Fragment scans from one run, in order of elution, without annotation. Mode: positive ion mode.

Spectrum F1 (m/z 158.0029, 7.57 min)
m/z|Relative
125.0025|1.000
148.0186|0.212
106.9920|0.190
97.0076|0.136
158.0029|0.092
130.0079|0.078
102.0913|0.032
120.0237|0.027

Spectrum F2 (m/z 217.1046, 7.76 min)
m/z|Relative
202.0777|1.000
217.1047|0.934
203.0834|0.166
49.9535|0.026

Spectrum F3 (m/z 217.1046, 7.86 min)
m/z|Relative
217.1047|1.000
202.0777|0.819
203.0838|0.157
80.9479|0.037
199.1124|0.031
49.0324|0.030
91.9517|0.027
120.9481|0.025

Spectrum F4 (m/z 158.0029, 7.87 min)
m/z|Relative
125.0025|1.000
106.9919|0.317
148.0185|0.187
158.0029|0.122
97.0075|0.121
102.0912|0.099
130.0078|0.072
78.9970|0.033
57.0698|0.024

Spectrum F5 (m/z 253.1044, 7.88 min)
m/z|Relative
202.0777|1.000
253.1057|0.298
203.0843|0.210
123.0418|0.146
229.8941|0.124
121.9662|0.110
185.9039|0.099
126.8665|0.079
109.1012|0.051
144.9825|0.049
95.0854|0.047
165.0909|0.045
235.1339|0.044
195.1007|0.041

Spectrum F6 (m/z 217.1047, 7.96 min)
m/z|Relative
202.0777|1.000
217.1048|0.943
203.0854|0.162
80.9478|0.057
99.0702|0.029
198.1615|0.029
182.7891|0.028
171.1178|0.027
133.0107|0.027

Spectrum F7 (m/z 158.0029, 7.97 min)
m/z|Relative
125.0025|1.000
148.0184|0.237
106.9919|0.181
97.0076|0.118
158.0028|0.111
130.0079|0.083
102.0913|0.075
120.0235|0.024

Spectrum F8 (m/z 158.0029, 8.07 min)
m/z|Relative
125.0025|1.000
106.9919|0.340
148.0185|0.188
158.0028|0.124
97.0075|0.105
102.0913|0.078
130.0081|0.068
78.9969|0.037

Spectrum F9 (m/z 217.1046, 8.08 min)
m/z|Relative
202.0777|1.000
217.1047|0.935
203.0835|0.176
80.9479|0.041
201.0704|0.031
68.0509|0.025

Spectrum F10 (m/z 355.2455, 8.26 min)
m/z|Relative
202.0777|1.000
355.2453|0.320
203.0835|0.163
308.9006|0.093
246.9057|0.041
150.9546|0.039
340.0399|0.038

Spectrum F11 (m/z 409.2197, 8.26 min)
m/z|Relative
202.0777|1.000
409.2201|0.334
203.0841|0.203
237.1107|0.070
181.0830|0.048
186.2053|0.044

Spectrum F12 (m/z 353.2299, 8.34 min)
m/z|Relative
353.2301|1.000
202.0777|0.837
203.0815|0.157
223.0944|0.038
123.0419|0.034
123.0803|0.029
98.8997|0.025
58.9191|0.024
62.9625|0.024
81.9673|0.023
164.0471|0.022
196.8489|0.022
126.1490|0.021

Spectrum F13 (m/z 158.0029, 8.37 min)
m/z|Relative
125.0025|1.000
148.0186|0.269
106.9919|0.153
158.0027|0.122
97.0076|0.108
130.0079|0.080
102.0913|0.058
120.0235|0.030

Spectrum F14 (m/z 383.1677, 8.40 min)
m/z|Relative
202.0777|1.000
137.0573|0.222
123.0416|0.215
203.0844|0.174
383.1674|0.123
253.1053|0.108
121.0625|0.078
179.0684|0.045
253.1399|0.042
355.8553|0.039
303.7634|0.039
77.9441|0.037
200.9761|0.032
358.1289|0.032

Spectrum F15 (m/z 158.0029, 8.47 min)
m/z|Relative
125.0025|1.000
148.0185|0.273
106.9919|0.171
97.0075|0.107
158.0027|0.104
102.0914|0.081
130.0079|0.066
120.0234|0.025
78.9972|0.022

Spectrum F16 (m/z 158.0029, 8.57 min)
m/z|Relative
125.0025|1.000
148.0184|0.284
106.9919|0.193
97.0076|0.134
158.0029|0.098
102.0913|0.067
130.0078|0.054
120.0234|0.029

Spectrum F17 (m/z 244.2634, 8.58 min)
m/z|Relative
202.0777|1.000
226.1801|0.446
244.2635|0.254
203.0835|0.171
163.1481|0.064
180.1749|0.055
121.1018|0.047
133.8741|0.033
95.0856|0.032
75.9430|0.031
50.0435|0.031
167.1068|0.030

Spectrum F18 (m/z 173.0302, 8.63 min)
m/z|Relative
150.0142|1.000
149.9404|0.263
122.0192|0.238
173.0301|0.230
132.0036|0.216
114.9716|0.160
131.9297|0.105
137.9877|0.055
145.1015|0.053
99.0033|0.045
145.0354|0.040
91.9555|0.030
149.9612|0.029
113.9636|0.027

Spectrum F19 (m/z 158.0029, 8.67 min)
m/z|Relative
125.0025|1.000
148.0185|0.277
106.9919|0.174
97.0076|0.119
158.0030|0.091
130.0080|0.085
102.0913|0.084
120.0236|0.038
152.9977|0.023
57.0699|0.021

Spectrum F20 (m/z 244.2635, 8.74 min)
m/z|Relative
244.2635|1.000
202.0777|0.856
226.1802|0.305
203.0839|0.130
180.1749|0.053
62.0601|0.051
121.1012|0.036
226.2532|0.031
119.0704|0.030
54.0662|0.029
171.2096|0.029
97.0443|0.026
62.9298|0.024
212.0364|0.022

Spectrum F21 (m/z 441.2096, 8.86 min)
m/z|Relative
202.0777|1.000
203.0825|0.105
123.0418|0.103
441.2102|0.086
311.1461|0.069
137.0575|0.069
197.0774|0.042
121.0626|0.033
215.1754|0.030
398.9381|0.029
153.0534|0.029
367.0844|0.028

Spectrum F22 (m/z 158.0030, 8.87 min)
m/z|Relative
125.0025|1.000
148.0185|0.311
106.9919|0.143
97.0075|0.123
158.0028|0.118
130.0078|0.094
102.0914|0.086
78.9971|0.023
120.0236|0.022

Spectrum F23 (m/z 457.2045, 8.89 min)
m/z|Relative
202.0777|1.000
137.0575|0.186
203.0838|0.185
123.0419|0.106
121.0623|0.098
457.2062|0.057
197.0784|0.044
327.1424|0.032
157.9160|0.029
190.0118|0.027
78.0098|0.027
368.3996|0.026
315.8554|0.026
371.0322|0.026

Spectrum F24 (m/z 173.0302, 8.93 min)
m/z|Relative
150.0142|1.000
173.0302|0.272
122.0193|0.229
132.0036|0.191
149.9404|0.185
114.9715|0.160
131.9302|0.073
91.9557|0.048
137.9877|0.048
145.0355|0.042
145.1010|0.036
131.0853|0.033
99.0033|0.030
96.9608|0.027

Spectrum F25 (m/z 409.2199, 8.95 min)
m/z|Relative
202.0777|1.000
409.2197|0.369
203.0816|0.151
237.1095|0.049
221.1159|0.040
123.0418|0.040
351.1799|0.039
115.0757|0.034
166.1145|0.033
251.0152|0.031
379.2218|0.030

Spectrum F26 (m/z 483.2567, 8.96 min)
m/z|Relative
202.0777|1.000
483.2571|0.198
203.0841|0.156
123.0418|0.077
181.0833|0.061
237.1102|0.060
295.1525|0.053
235.1309|0.050
195.1004|0.046
353.1963|0.039
416.8896|0.034
192.1206|0.033
407.4493|0.032
55.9142|0.031

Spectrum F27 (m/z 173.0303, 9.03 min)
m/z|Relative
150.0142|1.000
173.0302|0.309
122.0193|0.242
132.0037|0.182
149.9404|0.172
114.9715|0.137
131.9300|0.061
145.0353|0.054
137.9876|0.052
104.0091|0.041
126.9715|0.039
91.9556|0.038
127.0755|0.031
99.0030|0.030

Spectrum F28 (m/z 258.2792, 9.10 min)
m/z|Relative
202.0777|1.000
258.2791|0.581
203.0840|0.157
62.0601|0.055
115.0757|0.029
225.2547|0.024

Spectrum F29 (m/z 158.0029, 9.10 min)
m/z|Relative
125.0025|1.000
106.9919|0.317
148.0186|0.248
102.0913|0.147
158.0025|0.121
97.0076|0.106
130.0079|0.079
120.0233|0.025
53.0779|0.025
101.9404|0.023
47.9288|0.023

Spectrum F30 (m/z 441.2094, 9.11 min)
m/z|Relative
202.0777|1.000
203.0823|0.157
123.0417|0.122
441.2100|0.076
311.1460|0.070
137.0574|0.061
123.0807|0.048
70.0668|0.036
80.0496|0.033
346.9443|0.031
235.1290|0.030
180.9523|0.029
246.9636|0.028
185.7940|0.028

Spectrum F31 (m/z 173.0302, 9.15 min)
m/z|Relative
150.0142|1.000
173.0301|0.376
122.0192|0.208
114.9714|0.198
132.0037|0.185
149.9403|0.175
131.9300|0.077
137.9879|0.072
145.0352|0.064
145.1012|0.046
91.9556|0.042
119.9506|0.040
99.0032|0.038
104.0091|0.034

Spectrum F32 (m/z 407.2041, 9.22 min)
m/z|Relative
202.0777|1.000
407.2046|0.347
203.0816|0.172
277.1408|0.054
123.0417|0.052
255.1205|0.049
123.0805|0.046
177.0889|0.046
357.1354|0.042
171.0946|0.040
175.7926|0.038
54.0766|0.037
211.1038|0.036
83.0854|0.035

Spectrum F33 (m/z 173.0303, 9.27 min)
m/z|Relative
150.0142|1.000
173.0302|0.308
122.0193|0.227
132.0037|0.165
149.9404|0.119
114.9713|0.117
131.9300|0.067
137.9877|0.056
145.0351|0.031
145.1012|0.028
119.9505|0.026
126.9715|0.025
155.0702|0.025
91.9554|0.024

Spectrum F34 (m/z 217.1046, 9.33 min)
m/z|Relative
217.1047|1.000
202.0777|0.585
203.0821|0.123
80.9478|0.056
171.1169|0.033
199.1111|0.028
112.1009|0.023
160.8791|0.021

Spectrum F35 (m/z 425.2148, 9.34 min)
m/z|Relative
202.0777|1.000
425.2148|0.214
203.0815|0.156
123.0416|0.135
237.1098|0.088
295.1513|0.083
137.0574|0.080
179.1048|0.052
123.0808|0.050
177.0884|0.048
153.0576|0.043
197.0792|0.036
52.8981|0.033
182.9039|0.033

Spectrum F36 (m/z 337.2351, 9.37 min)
m/z|Relative
202.0777|1.000
337.2354|0.529
203.0829|0.172
123.0806|0.060
279.1198|0.053
277.1418|0.050
263.1625|0.041
109.1012|0.039
319.2253|0.038
279.1568|0.036
137.1328|0.034
191.0686|0.033
223.0941|0.033
123.0418|0.032

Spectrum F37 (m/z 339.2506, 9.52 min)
m/z|Relative
202.0777|1.000
339.2504|0.256
203.0810|0.206
209.0784|0.126
137.0575|0.113
97.0649|0.045
123.0419|0.044
123.0805|0.042
83.0856|0.039
69.0698|0.036
327.9714|0.035
271.2261|0.035
107.0860|0.033
303.0211|0.031

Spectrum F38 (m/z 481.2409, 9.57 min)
m/z|Relative
202.0777|1.000
481.2387|0.187
203.0821|0.164
123.0417|0.096
237.1104|0.060
351.1777|0.049
193.0832|0.042
137.0574|0.041
291.1568|0.040
294.1006|0.028
177.0897|0.026
187.1924|0.025

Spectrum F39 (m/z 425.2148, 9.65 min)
m/z|Relative
202.0777|1.000
425.2149|0.253
203.0819|0.147
123.0417|0.100
137.0572|0.068
295.1527|0.057
237.1091|0.036
195.0999|0.034
70.0106|0.029
154.8113|0.028
267.1219|0.026
178.1210|0.026
197.0782|0.025
337.7477|0.025

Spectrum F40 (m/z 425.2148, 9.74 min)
m/z|Relative
202.0777|1.000
425.2149|0.285
203.0838|0.167
123.0418|0.094
137.0574|0.067
237.1096|0.053
295.1511|0.049
123.0801|0.029
235.1304|0.029
175.0830|0.028
65.0645|0.028
307.7756|0.027
77.0614|0.027
111.0494|0.026

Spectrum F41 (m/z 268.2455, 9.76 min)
m/z|Relative
202.0777|1.000
98.9841|0.179
203.0836|0.168
245.2293|0.143
91.0574|0.136
268.2455|0.112
93.0366|0.109
77.0418|0.079
105.0732|0.076
111.1168|0.055
73.0468|0.041
97.1011|0.039
116.0529|0.038
114.0733|0.034

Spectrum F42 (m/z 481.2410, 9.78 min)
m/z|Relative
202.0777|1.000
481.2372|0.124
203.0812|0.123
237.1101|0.043
123.0417|0.038
78.9167|0.031
191.1047|0.030
177.0891|0.030
137.0576|0.027
95.0855|0.027
89.0185|0.024
73.9569|0.023

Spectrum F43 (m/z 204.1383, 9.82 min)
m/z|Relative
204.1381|1.000
202.0777|0.574
199.9949|0.025
45.9236|0.019
64.0592|0.019
199.0977|0.017

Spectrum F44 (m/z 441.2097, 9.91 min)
m/z|Relative
202.0777|1.000
203.0812|0.136
441.2120|0.108
123.0418|0.107
251.1254|0.031
226.8217|0.030
354.2702|0.030
305.7571|0.028
311.1473|0.028
324.1195|0.026
51.9992|0.026

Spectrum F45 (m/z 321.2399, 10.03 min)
m/z|Relative
202.0777|1.000
321.2401|0.747
203.0814|0.156
109.1012|0.072
95.0855|0.050
81.0698|0.049
121.1016|0.047
123.0804|0.047
137.1326|0.041
146.9815|0.037
163.1478|0.037
235.1262|0.037
69.0699|0.036
54.9297|0.033

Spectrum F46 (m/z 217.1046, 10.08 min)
m/z|Relative
217.1049|1.000
202.0777|0.704
203.0824|0.109
80.9480|0.066
171.1169|0.044
199.1120|0.034
175.1120|0.031
147.1173|0.025
90.9768|0.023
133.1009|0.021
157.1015|0.021
89.1057|0.021
69.9489|0.020
209.9822|0.020

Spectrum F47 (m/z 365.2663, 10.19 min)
m/z|Relative
202.0777|1.000
365.2665|0.183
203.0816|0.125
305.2457|0.062
193.0837|0.054
123.1167|0.046
123.0419|0.045
95.0856|0.040
291.2301|0.040
237.1109|0.036
307.1516|0.035
109.1013|0.034
51.0055|0.031
123.0806|0.031

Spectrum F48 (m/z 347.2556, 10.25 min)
m/z|Relative
347.2558|1.000
202.0777|0.722
203.0824|0.106
109.1011|0.036
120.0804|0.026
123.1169|0.024
123.0804|0.021
115.9798|0.019
331.2246|0.019
53.0124|0.017
57.0311|0.017

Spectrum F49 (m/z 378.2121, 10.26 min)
m/z|Relative
202.0777|1.000
203.0815|0.170
97.0646|0.061
340.1597|0.039
249.9223|0.036
113.0595|0.036
111.9369|0.033
228.0022|0.032
58.9568|0.031
71.9156|0.031
135.0800|0.030
263.0251|0.029
68.0334|0.029
52.9880|0.027

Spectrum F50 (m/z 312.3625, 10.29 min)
m/z|Relative
312.3622|1.000
202.0777|0.777
203.0818|0.111
310.2668|0.023
137.0963|0.021
90.8877|0.021

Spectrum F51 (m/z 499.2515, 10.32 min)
m/z|Relative
202.0777|1.000
203.0811|0.214
499.2526|0.164
123.0418|0.102
181.0836|0.093
369.1896|0.059
309.1671|0.051
235.1299|0.045
137.0576|0.044
123.0808|0.043
195.0990|0.043
197.0780|0.038
89.1067|0.035
250.9977|0.034

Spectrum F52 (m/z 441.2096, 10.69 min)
m/z|Relative
202.0777|1.000
203.0812|0.154
441.2094|0.138
123.0417|0.101
137.0576|0.092
311.1475|0.049
195.0990|0.047
253.1406|0.046
123.0804|0.042
197.0789|0.041
237.1101|0.038
353.1936|0.038
241.7647|0.037
201.7726|0.034

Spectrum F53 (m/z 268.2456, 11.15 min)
m/z|Relative
202.0777|1.000
91.0574|0.182
203.0812|0.164
93.0367|0.120
268.2456|0.107
77.0418|0.103
245.2299|0.091
105.0730|0.081
114.0735|0.073
116.0528|0.073
100.0577|0.061
226.2527|0.053
73.0468|0.047
83.0857|0.044

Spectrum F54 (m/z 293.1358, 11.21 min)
m/z|Relative
293.1363|1.000
202.0777|0.922
203.0809|0.155
235.0945|0.130
235.1308|0.115
179.0677|0.060
123.0806|0.051
113.0603|0.037
233.1155|0.036
163.0739|0.034
205.1566|0.028
205.0829|0.027
135.1162|0.027
64.9225|0.025

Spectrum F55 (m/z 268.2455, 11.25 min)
m/z|Relative
202.0777|1.000
91.0573|0.223
93.0366|0.153
203.0814|0.141
77.0416|0.126
268.2453|0.108
114.0734|0.082
245.2301|0.065
75.0261|0.061
116.0525|0.059
73.0467|0.056
100.0577|0.053
105.0731|0.052
119.0889|0.048

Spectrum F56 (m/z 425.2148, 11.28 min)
m/z|Relative
202.0777|1.000
425.2149|0.318
203.0805|0.171
123.0419|0.095
237.1099|0.051
365.1945|0.047
95.0854|0.037
152.1761|0.036
195.0992|0.036
351.1784|0.032
153.8402|0.030
301.9548|0.030
354.3766|0.030

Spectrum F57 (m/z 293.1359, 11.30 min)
m/z|Relative
202.0777|1.000
293.1361|0.857
203.0819|0.144
235.0948|0.143
235.1304|0.070
123.0804|0.042
179.0686|0.037
169.0728|0.034
233.1148|0.032
109.1012|0.030
80.9165|0.029
244.9250|0.028
262.2638|0.028
275.1270|0.027

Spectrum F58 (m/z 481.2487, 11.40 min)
m/z|Relative
202.0777|1.000
481.2444|0.679
203.0811|0.187
261.7820|0.039
351.1798|0.036
100.0882|0.033
99.0289|0.033
72.9255|0.033
102.1336|0.032
215.9387|0.031
195.7839|0.031

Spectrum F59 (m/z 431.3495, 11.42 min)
m/z|Relative
431.3496|1.000
202.0777|0.659
203.0820|0.108
175.0560|0.023
245.0301|0.021
238.1906|0.021

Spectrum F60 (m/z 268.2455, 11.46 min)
m/z|Relative
202.0777|1.000
245.2294|0.251
268.2456|0.219
91.0572|0.152
203.0813|0.124
93.0364|0.111
59.0311|0.076
116.0527|0.072
75.0260|0.072
77.0417|0.070
73.0469|0.068
105.0731|0.065
114.0734|0.054
69.0700|0.053

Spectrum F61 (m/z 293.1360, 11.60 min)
m/z|Relative
293.1360|1.000
202.0777|0.990
203.0809|0.170
235.0942|0.149
235.1309|0.049
123.0806|0.039
233.1142|0.037
123.0415|0.032
179.0676|0.032
262.0842|0.030
137.0571|0.030
137.0964|0.028
205.1560|0.028

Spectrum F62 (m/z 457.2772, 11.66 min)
m/z|Relative
202.0777|1.000
457.2773|0.494
203.0814|0.146
123.0415|0.053
137.0576|0.052
262.9973|0.029
193.2470|0.027
122.1146|0.027
118.9242|0.026
160.1452|0.025
390.4022|0.025

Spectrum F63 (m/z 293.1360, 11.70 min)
m/z|Relative
293.1361|1.000
202.0777|0.871
235.0944|0.155
203.0818|0.138
235.1308|0.068
123.0806|0.055
123.0414|0.041
123.1170|0.040
173.1143|0.032
179.0680|0.031
228.0277|0.028
233.1142|0.027
268.1657|0.026
91.0085|0.025

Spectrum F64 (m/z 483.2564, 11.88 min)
m/z|Relative
202.0777|1.000
483.2562|0.286
203.0824|0.152
123.0419|0.100
89.0598|0.061
295.1521|0.057
237.1101|0.056
284.1775|0.047
127.8694|0.042
419.8181|0.039
235.1306|0.039
172.0974|0.039
194.9964|0.037
239.9357|0.037

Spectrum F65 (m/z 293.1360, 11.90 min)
m/z|Relative
293.1362|1.000
202.0777|0.916
203.0817|0.164
235.0946|0.142
235.1303|0.056
179.0678|0.052
263.1233|0.035
183.8164|0.034
123.0809|0.034
213.1662|0.033
123.0418|0.029
152.2001|0.028

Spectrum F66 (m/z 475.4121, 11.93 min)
m/z|Relative
475.4120|1.000
202.0777|0.826
417.3707|0.223
203.0820|0.127
109.1013|0.033
417.2608|0.028
378.8125|0.026
159.0681|0.023
89.8828|0.022
387.6519|0.022
143.1410|0.021
64.9593|0.019

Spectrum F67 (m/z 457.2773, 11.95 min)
m/z|Relative
202.0777|1.000
457.2771|0.634
203.0817|0.165
123.0415|0.068
137.0575|0.059
181.0834|0.046
109.1012|0.046
109.9880|0.034
57.9558|0.032

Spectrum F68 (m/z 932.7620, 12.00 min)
m/z|Relative
202.0777|1.000
270.3156|0.866
203.0826|0.148
198.0215|0.037
318.0175|0.036
110.0679|0.033
106.9524|0.031

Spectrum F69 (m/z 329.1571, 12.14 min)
m/z|Relative
202.0777|1.000
329.1562|0.420
203.0821|0.119
255.1204|0.117
183.0631|0.090
137.0572|0.059
123.0416|0.044
197.0783|0.038
282.1790|0.038
66.0249|0.034
166.9985|0.034
52.9508|0.033
93.9683|0.031
58.0313|0.030

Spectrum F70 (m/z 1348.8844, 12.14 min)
m/z|Relative
686.4388|1.000
685.4357|0.948
202.0777|0.439
203.0838|0.078
726.4605|0.038
685.5120|0.037
686.5511|0.022
1051.5200|0.022
615.9670|0.021

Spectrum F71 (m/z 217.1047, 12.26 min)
m/z|Relative
217.1047|1.000
202.0777|0.322
80.9478|0.103
203.0830|0.050
90.9766|0.030
109.1000|0.013
127.8811|0.010

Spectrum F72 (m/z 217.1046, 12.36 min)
m/z|Relative
217.1046|1.000
202.0777|0.398
80.9478|0.103
203.0811|0.064
90.9767|0.034
90.8843|0.012
167.8645|0.012
213.8159|0.011
159.0807|0.011
71.0198|0.011

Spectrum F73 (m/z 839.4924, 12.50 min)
m/z|Relative
839.4916|1.000
202.0777|0.430
583.2526|0.306
203.0825|0.052
270.9856|0.034
329.0275|0.031
301.2110|0.020
636.1182|0.019
480.3974|0.014
648.0203|0.014
293.7242|0.013
180.0832|0.013
494.4330|0.012
87.9133|0.012

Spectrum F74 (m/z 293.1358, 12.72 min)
m/z|Relative
202.0777|1.000
293.1360|0.772
203.0833|0.153
235.0947|0.124
233.1154|0.053
235.1305|0.051
123.0804|0.045
205.1566|0.029
72.0446|0.027
99.0087|0.027
55.0276|0.025
101.0811|0.025
123.0414|0.025
251.8454|0.025

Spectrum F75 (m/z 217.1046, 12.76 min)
m/z|Relative
217.1046|1.000
202.0777|0.456
80.9478|0.100
203.0815|0.068
90.9765|0.040
148.9859|0.012
81.8835|0.012
129.1375|0.011
51.0182|0.011

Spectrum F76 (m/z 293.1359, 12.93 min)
m/z|Relative
293.1362|1.000
202.0777|0.677
235.0942|0.142
203.0818|0.109
235.1309|0.058
123.0417|0.051
123.0804|0.049
233.1148|0.046
163.0732|0.035
179.0674|0.032
109.0648|0.027
205.1560|0.026
200.0518|0.024
52.0641|0.024

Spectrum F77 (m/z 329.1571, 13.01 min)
m/z|Relative
202.0777|1.000
329.1565|0.641
255.1203|0.166
183.0628|0.148
203.0822|0.133
197.0785|0.107
123.0416|0.086
137.0573|0.056
107.0854|0.048
181.0831|0.044
304.6748|0.043
133.9192|0.038
80.9483|0.038
60.9959|0.038

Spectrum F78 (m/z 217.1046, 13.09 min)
m/z|Relative
217.1046|1.000
202.0777|0.341
80.9478|0.118
90.9766|0.051
203.0826|0.049
51.0215|0.013
121.9797|0.012
50.0094|0.012
199.1486|0.012
79.8990|0.012
156.1566|0.011

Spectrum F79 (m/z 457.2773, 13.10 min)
m/z|Relative
202.0777|1.000
457.2772|0.867
203.0811|0.167
123.0418|0.087
195.0993|0.054
137.0577|0.048
380.3263|0.038
181.0837|0.037
281.8942|0.034
434.3829|0.032
229.1039|0.032
152.0502|0.032
146.8385|0.028

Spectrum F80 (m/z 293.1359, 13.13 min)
m/z|Relative
202.0777|1.000
293.1361|0.989
203.0812|0.160
235.0939|0.157
233.1149|0.065
123.0806|0.059
235.1299|0.054
123.0416|0.053
179.0685|0.048
275.1242|0.030
205.1571|0.030
109.1011|0.029
242.2214|0.027
97.9597|0.025

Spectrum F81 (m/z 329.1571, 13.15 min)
m/z|Relative
202.0777|1.000
329.1561|0.351
203.0809|0.112
255.1204|0.096
197.0784|0.056
137.0574|0.052
183.0626|0.050
123.0418|0.039
216.1976|0.026
303.2686|0.024
188.9541|0.023

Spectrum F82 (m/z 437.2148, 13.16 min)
m/z|Relative
202.0777|1.000
437.2143|0.276
203.0807|0.137
123.0414|0.039
377.1965|0.033
69.0699|0.032
209.0792|0.032
349.1972|0.032
276.3422|0.026
163.0739|0.025
177.0896|0.024

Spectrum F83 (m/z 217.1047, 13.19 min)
m/z|Relative
217.1046|1.000
202.0777|0.357
80.9479|0.123
203.0812|0.065
90.9765|0.050
159.1172|0.016
170.0219|0.013
178.9803|0.012
85.9988|0.011
87.0419|0.011
71.0715|0.011

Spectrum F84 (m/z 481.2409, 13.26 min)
m/z|Relative
202.0777|1.000
481.2365|0.203
203.0812|0.144
226.9879|0.037
351.1394|0.031
201.8023|0.030
376.3880|0.030
237.1112|0.029
174.0711|0.029
78.9518|0.029
83.0712|0.028

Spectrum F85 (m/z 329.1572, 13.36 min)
m/z|Relative
202.0777|1.000
329.1575|0.500
203.0823|0.141
183.0629|0.122
137.0576|0.113
255.1204|0.094
123.0418|0.087
197.0783|0.076
138.0654|0.057
181.0832|0.047
60.9542|0.031
220.8521|0.030

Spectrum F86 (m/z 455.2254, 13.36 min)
m/z|Relative
202.0777|1.000
455.2251|0.226
203.0828|0.136
123.0419|0.057
325.1634|0.046
209.0786|0.045
197.0786|0.035
110.8486|0.031
137.0962|0.031
193.0832|0.031
151.9772|0.031
323.1483|0.031
100.0287|0.031
269.0878|0.029

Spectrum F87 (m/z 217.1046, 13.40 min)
m/z|Relative
217.1046|1.000
202.0777|0.433
80.9478|0.117
203.0820|0.052
90.9766|0.037
116.0635|0.012
199.1107|0.011

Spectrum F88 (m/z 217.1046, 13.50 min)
m/z|Relative
217.1046|1.000
202.0777|0.425
80.9478|0.134
203.0806|0.067
90.9765|0.054
175.1117|0.016
171.1176|0.015
53.0729|0.013
119.0030|0.012
81.9810|0.011
69.8945|0.010

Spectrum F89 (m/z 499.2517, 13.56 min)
m/z|Relative
202.0777|1.000
499.2526|0.222
123.0420|0.195
203.0821|0.126
137.0575|0.111
237.1102|0.059
309.1680|0.047
295.1513|0.046
261.1699|0.045
139.0726|0.041
447.2464|0.040
449.9518|0.037
195.1006|0.036
152.9580|0.035

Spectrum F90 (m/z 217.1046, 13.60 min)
m/z|Relative
217.1046|1.000
202.0777|0.357
80.9478|0.120
203.0808|0.062
90.9765|0.049
186.8466|0.012
159.1164|0.012
55.9821|0.011
84.9564|0.010

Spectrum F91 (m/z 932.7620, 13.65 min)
m/z|Relative
202.0777|1.000
270.3156|0.438
203.0821|0.139
390.1130|0.040
443.4749|0.036
918.0244|0.036
627.4084|0.035
330.1021|0.033
743.8448|0.031

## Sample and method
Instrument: Orbitrap Exploris 480
Run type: blank
Method: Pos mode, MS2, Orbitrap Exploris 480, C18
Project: DOM Interlab Ring Trial LCMS - Lab 26
